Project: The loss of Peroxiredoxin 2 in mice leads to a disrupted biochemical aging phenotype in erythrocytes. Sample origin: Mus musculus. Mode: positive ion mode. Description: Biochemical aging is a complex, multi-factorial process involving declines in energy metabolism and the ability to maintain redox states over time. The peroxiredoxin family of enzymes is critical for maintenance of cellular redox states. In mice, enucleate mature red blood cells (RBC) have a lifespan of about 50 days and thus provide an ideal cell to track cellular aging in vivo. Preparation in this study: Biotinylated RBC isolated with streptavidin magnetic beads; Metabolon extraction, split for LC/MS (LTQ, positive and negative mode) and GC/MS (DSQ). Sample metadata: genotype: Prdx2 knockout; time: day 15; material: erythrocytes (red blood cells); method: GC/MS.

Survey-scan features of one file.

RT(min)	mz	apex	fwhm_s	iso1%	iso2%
17.88	328.0	9.3e4	2	-	-
17.88	357.2	7.9e4	2	-	-
17.88	96.8	7.5e4	3	-	-
17.88	203.2	7.1e4	3	-	-
17.88	71.3	6.5e4	4	-	-
17.88	105.0	6.1e4	7	-	-
17.89	72.3	2.1e5	4	-	-
17.89	95.6	1.3e5	2	-	-
17.89	178.9	1.0e5	3	-	-
17.89	165.1	7.1e4	2	-	-
17.89	87.1	6.6e4	3	-	-
17.90	189.1	6.7e4	2	-	-
17.90	239.2	7.1e4	1	-	-
17.91	340.1	1.1e5	3	-	-
17.91	204.1	8.7e4	1	-	-
17.91	134.1	9.8e4	2	-	-
17.91	428.6	1.1e5	1	-	-
17.91	70.0	6.3e4	1	-	-
17.92	324.5	1.1e5	1	-	-
17.92	399.1	9.2e4	4	-	-
17.92	220.5	8.1e4	3	-	-
17.92	57.3	6.2e4	1	-	-
17.92	401.0	7.3e4	3	-	-
17.92	57.0	6.1e4	2	-	-
17.93	266.2	1.1e5	2	-	-
17.93	219.2	9.1e4	5	-	-
17.93	416.1	6.2e4	3	-	-
17.94	249.3	1.0e5	1	-	-
17.94	222.1	7.9e4	3	-	-
17.94	338.9	6.4e4	2	-	-
17.94	279.4	6.3e4	3	-	-
17.94	249.0	1.1e5	4	-	-
17.94	431.2	7.7e4	2	22	-
17.94	178.0	6.3e4	3	-	-
17.94	251.2	6.2e4	3	-	-
17.95	401.2	9.4e4	3	-	-
17.95	134.2	7.3e4	2	-	-
17.95	77.1	6.1e4	3	-	-
17.95	343.1	1.7e5	1	29	-
17.95	95.3	6.6e4	2	-	-
17.96	71.1	6.1e4	4	-	-
17.96	295.1	1.3e5	2	32	-
17.96	239.0	7.5e4	1	-	-
17.96	121.1	7.0e4	2	-	-
17.97	326.5	1.4e5	2	-	-
17.97	280.0	1.4e5	4	-	-
17.97	195.1	9.0e4	5	-	-
17.97	197.4	6.9e4	4	-	-
17.98	339.3	7.7e4	2	-	-
17.98	102.8	6.5e4	1	-	-
17.98	210.1	7.5e4	1	-	-
17.98	503.2	6.5e4	2	-	-
17.99	430.0	1.1e5	3	-	-
17.99	278.8	8.7e4	2	-	-
17.99	249.0	1.3e5	3	-	-
17.99	269.1	8.3e4	2	-	-
17.99	279.4	7.1e4	1	-	-
18.00	204.0	7.9e4	4	-	-
18.00	162.9	7.0e4	5	-	-
18.00	428.5	6.9e4	3	-	-
18.00	284.2	6.0e4	2	-	-
18.00	103.0	1.0e5	1	-	-
18.00	189.2	7.1e4	1	-	-
18.00	125.1	6.5e4	1	-	-
18.01	325.9	7.3e4	2	-	-
18.01	95.8	1.7e5	2	-	-
18.01	135.1	1.5e5	14	-	-
18.01	354.4	5.9e4	2	-	-
18.01	78.2	6.2e4	2	-	-
18.01	254.2	6.1e4	2	-	-
18.02	222.2	9.8e4	1	-	-
18.02	489.2	7.5e4	1	-	-
18.03	353.2	5.9e4	1	-	-
18.03	95.5	1.1e5	1	-	-
18.03	72.0	1.1e5	1	-	-
18.03	326.1	9.3e4	3	-	-
18.04	189.0	7.1e4	2	-	-
18.05	431.1	6.8e4	2	-	-
18.05	146.6	2.4e5	1	-	-
18.05	195.2	5.9e4	1	-	-
